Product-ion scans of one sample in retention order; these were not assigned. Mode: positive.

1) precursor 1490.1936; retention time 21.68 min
strong (>30%): 720.6222 744.6752 746.6770 770.6791
medium (5-30%): 684.5054 710.6866 734.6595 742.6213 743.7185 745.7862 758.7620 760.6559 768.6180 769.6863 784.6662 927.7196 953.6808 1431.3826
weak (<5%): 683.4856 685.6036 709.6155 711.6740 929.8851 1430.3770

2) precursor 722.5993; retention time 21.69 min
strong (>30%): 184.0744
medium (5-30%): 185.0779 186.0788

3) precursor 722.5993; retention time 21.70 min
strong (>30%): 184.0483
medium (5-30%): 185.0347 186.0052

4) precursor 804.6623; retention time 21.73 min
strong (>30%): 390.4088 605.5930 619.5901 663.5634 745.6019 746.7003 761.6219
medium (5-30%): 184.1169 185.1145 385.3016 388.1916 415.3502 418.3686 419.3537 420.2877 464.4951 467.3796 613.4355 664.6778 671.5646 681.5549 742.5375 744.6653 760.6600 786.6415
weak (<5%): 465.3517 722.7446 743.7842

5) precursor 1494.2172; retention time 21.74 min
strong (>30%): 746.7245 747.7219 748.6917
medium (5-30%): 760.6841 761.7202 762.7211 929.5773 930.7357 1435.2877
weak (<5%): 931.8169

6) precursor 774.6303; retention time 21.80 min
strong (>30%): 184.0119
medium (5-30%): 185.0179 731.5161
weak (<5%): 186.0341

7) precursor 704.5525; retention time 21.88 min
strong (>30%): 340.3281 364.2902 365.2771 366.2631 686.5867
medium (5-30%): 339.3202 341.3326 390.3483 391.3136 392.2889

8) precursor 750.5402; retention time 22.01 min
strong (>30%): 707.5908 708.2064
medium (5-30%): 412.2860 609.5527
weak (<5%): 587.5288 627.5866

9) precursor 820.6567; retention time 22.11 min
strong (>30%): 184.0741
medium (5-30%): 104.1077 146.9824 615.5715 637.5629 761.5474
weak (<5%): 97.1020 373.2076 411.7816 679.5659

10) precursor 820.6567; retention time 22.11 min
strong (>30%): 761.6004 762.6333
medium (5-30%): 183.9629 679.6702 760.8401
weak (<5%): 635.5275 777.5028 802.8321

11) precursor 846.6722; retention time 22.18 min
strong (>30%): 661.6737 788.6512
medium (5-30%): 184.0331 786.6622 787.6970
weak (<5%): 578.4805 684.6269 705.7498

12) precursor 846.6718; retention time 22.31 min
strong (>30%): 184.0744 661.6163 705.5848
medium (5-30%): 95.0866 97.1022 107.0867 109.1025 131.0866 662.5864 663.5893
weak (<5%): 91.0549 109.8832 111.1172 133.1024 160.9509 193.2170 201.1654 215.1392 228.0356 265.2559 305.2737 354.2838 376.8729 397.3698 400.3805 647.7136 693.2715 771.6441

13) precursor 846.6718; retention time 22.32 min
strong (>30%): 661.6897 705.6541 788.6464
weak (<5%): 786.7131

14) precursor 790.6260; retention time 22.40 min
strong (>30%): 184.0742
medium (5-30%): 185.0777 186.0786

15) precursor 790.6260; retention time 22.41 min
strong (>30%): 184.0228
medium (5-30%): 185.0222 506.2209 746.7003 747.5732
weak (<5%): 186.0213 441.2815

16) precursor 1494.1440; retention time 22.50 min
strong (>30%): 605.7247 606.6054 747.6378 760.6328
medium (5-30%): 718.6196 734.8669 746.6707

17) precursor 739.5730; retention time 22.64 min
strong (>30%): 558.6245 695.5800 696.5897
medium (5-30%): 163.9965 264.3173 265.3177 400.3420 559.6431 560.6815 576.6527 577.6485 615.6241
weak (<5%): 236.2812 414.4023 459.2703 483.3873 561.7201 575.6555 597.6422 598.6593

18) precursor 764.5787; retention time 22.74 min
strong (>30%): 262.2541
medium (5-30%): 120.9666 164.0091 184.0742 250.2542 264.2697 279.2697 280.2649 601.5588 623.5399 721.5169
weak (<5%): 95.0859 145.9983 185.0776 340.3575 481.2703 586.5937 602.5898

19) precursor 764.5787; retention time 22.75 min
strong (>30%): 262.2628 584.5769 721.5627
medium (5-30%): 184.0537 386.2576 586.6312 602.6219 623.5742
weak (<5%): 601.5748 641.6395 720.5703

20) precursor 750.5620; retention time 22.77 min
strong (>30%): 184.0742
medium (5-30%): 164.0094 185.0779 186.0786 707.5054

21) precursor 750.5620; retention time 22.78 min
strong (>30%): 184.0003 707.4878
medium (5-30%): 184.9814 186.0724 364.3257 604.6317 609.6368 625.5604 626.5934
weak (<5%): 412.3737 603.5628 663.6031

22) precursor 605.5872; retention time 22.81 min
strong (>30%): 299.2826 346.3777 570.5552 588.5328
medium (5-30%): 341.3289
weak (<5%): 265.2081 300.2326 345.2519

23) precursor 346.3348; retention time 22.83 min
strong (>30%): 272.3308
medium (5-30%): 81.1098 95.0863 97.0912 111.0956 121.1599 122.1602 135.0875 136.1494 149.1344
weak (<5%): 79.0322 107.0540 108.1093 110.1278 123.0719 124.1005 137.1508 328.3980

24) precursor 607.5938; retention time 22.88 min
strong (>30%): 495.2679 551.3315
medium (5-30%): 439.2049
weak (<5%): 98.9454 132.9671 244.8606 293.8283 324.0237 343.8982 364.2900 391.3052 402.0485 449.1126 559.0947 584.8137

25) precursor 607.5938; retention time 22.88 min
strong (>30%): 300.2770 551.3188 572.6237 590.6140
medium (5-30%): 299.2627 301.3212 346.3935 347.3731 495.3733 571.6987 589.6597

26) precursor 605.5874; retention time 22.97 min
strong (>30%): 299.2407 346.3378 570.5764 587.6462 588.5522
medium (5-30%): 264.2463 569.6874 586.7469
weak (<5%): 149.1929 300.1925 338.3912 341.3678 575.6359

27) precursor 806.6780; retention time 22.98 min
strong (>30%): 392.2753 415.3231
medium (5-30%): 421.3250 665.5800 788.6088 806.6740
weak (<5%): 294.2698 420.3004 497.2643

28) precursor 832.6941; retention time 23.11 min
strong (>30%): 184.0746 774.5431
medium (5-30%): 167.9804 415.3228
weak (<5%): 97.1016 303.1804 349.3239 512.1269

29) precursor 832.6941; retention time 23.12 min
strong (>30%): 774.6230
medium (5-30%): 415.3812 418.3280 647.6239 691.6196 730.5687 731.5403 773.7737 775.4819 789.6449 814.8629
weak (<5%): 492.4326 750.6626 769.6313 796.6877

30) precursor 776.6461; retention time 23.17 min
strong (>30%): 184.0618
medium (5-30%): 185.0727 186.0625 732.5834
weak (<5%): 733.6185

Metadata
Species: Homo sapiens
Acquired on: LTQ Orbitrap Velos
Material: cells
Time: 48 h
Treatment: viral protein orf10 plasmid
Strain: HEK293T
Title: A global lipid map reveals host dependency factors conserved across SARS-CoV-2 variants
